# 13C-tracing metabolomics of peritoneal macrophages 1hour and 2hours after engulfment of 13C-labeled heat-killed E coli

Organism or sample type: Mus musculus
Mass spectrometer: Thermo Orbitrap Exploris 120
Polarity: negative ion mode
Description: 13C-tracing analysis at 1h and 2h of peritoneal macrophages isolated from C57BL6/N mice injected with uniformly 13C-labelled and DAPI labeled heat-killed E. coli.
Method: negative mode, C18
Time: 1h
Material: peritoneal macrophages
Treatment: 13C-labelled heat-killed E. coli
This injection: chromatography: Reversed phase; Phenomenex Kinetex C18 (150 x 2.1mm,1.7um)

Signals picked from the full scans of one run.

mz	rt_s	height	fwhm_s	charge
143.916	83	1.6e5	4	-
194.906	83	3.9e5	2	-
66.010	83	9.3e4	9	-
221.093	84	2.7e5	22	-
162.893	84	1.8e5	5	-
127.001	84	4.2e5	1	-
117.929	84	2.3e5	3	-
177.968	84	1.8e5	2	-
160.893	85	1.3e5	3	-
132.923	85	8.8e4	7	-
194.906	85	4.0e5	2	-
127.001	86	4.0e5	2	-
78.919	86	3.6e5	2	-
177.968	86	1.8e5	1	-
89.024	86	1.0e5	3	-
127.001	87	3.9e5	1	-
194.906	87	4.2e5	2	-
78.919	87	3.4e5	2	-
66.010	87	9.1e4	11	-
177.968	87	1.9e5	5	-
143.916	87	1.6e5	1	-
240.871	87	8.3e4	51	-
235.974	87	3.8e5	2	-
89.024	88	1.1e5	1	-
159.894	88	1.1e5	1	-
194.906	88	4.0e5	3	-
120.032	88	2.8e5	8	-
83.025	88	2.2e5	9	-
117.929	88	2.1e5	3	-
89.024	88	1.1e5	4	-
235.974	89	3.7e5	4	-
162.893	89	1.8e5	6	-
143.916	89	1.7e5	4	-
160.893	89	1.3e5	6	-
159.894	89	1.1e5	7	-
134.895	90	5.7e5	13	-
117.929	90	2.0e5	2	-
132.923	90	7.8e4	5	-
93.021	91	1.1e5	3	-
84.991	91	7.6e4	11	-
78.919	91	3.6e5	4	-
143.916	92	1.6e5	2	-
89.024	93	1.1e5	2	-
117.929	93	1.9e5	1	-
160.893	93	1.2e5	3	-
78.919	93	3.5e5	3	-
177.968	94	1.8e5	4	-
127.001	94	4.3e5	1	-
143.916	94	1.6e5	2	-
235.974	94	3.9e5	3	-
89.024	95	1.1e5	2	-
75.009	95	1.3e5	13	-
98.025	95	8.4e4	9	-
117.929	95	2.1e5	3	-
156.895	95	8.8e4	8	-
102.957	96	7.8e4	14	-
78.919	96	3.6e5	2	-
143.916	97	1.7e5	4	-
159.894	98	9.0e4	5	-
162.893	98	1.5e5	2	-
162.894	99	1.4e5	5	-
220.960	99	1.2e5	63	-
221.958	99	1.6e5	60	-
83.025	99	2.4e5	10	-
849.058	100	1.1e5	1	3
143.916	100	1.8e5	2	-
188.972	100	1.0e5	17	-
134.047	100	2.8e5	1	-
172.994	100	9.4e4	18	-
784.150	100	8.4e4	1	-
253.061	101	2.3e5	1	-
177.968	101	2.2e5	14	-
886.753	101	2.0e5	1	3
217.003	101	1.8e5	53	-
229.156	101	4.1e5	2	1
489.197	101	3.8e5	1	-
453.679	101	2.5e5	1	-
199.007	101	1.4e5	1	-
493.752	101	1.2e5	1	-
456.247	101	7.7e4	1	-
320.173	101	3.1e5	1	1
286.177	101	1.4e5	2	1
372.214	101	1.4e5	1	-
247.119	101	1.2e5	1	-
314.172	101	1.2e5	2	-
333.113	101	1.0e5	1	-
277.119	101	9.7e4	1	-
628.223	101	8.5e4	1	-
353.118	101	8.0e4	1	-
261.128	102	6.0e5	2	1
227.140	102	6.0e5	2	1
586.917	102	5.7e5	1	3
880.878	102	3.9e5	1	2
571.803	102	2.6e5	1	2
795.837	102	1.6e5	1	2
201.113	102	1.5e5	2	-
882.380	102	1.2e5	1	-
217.108	102	1.0e5	2	-
298.177	102	8.7e4	2	-
229.108	102	8.4e4	3	-
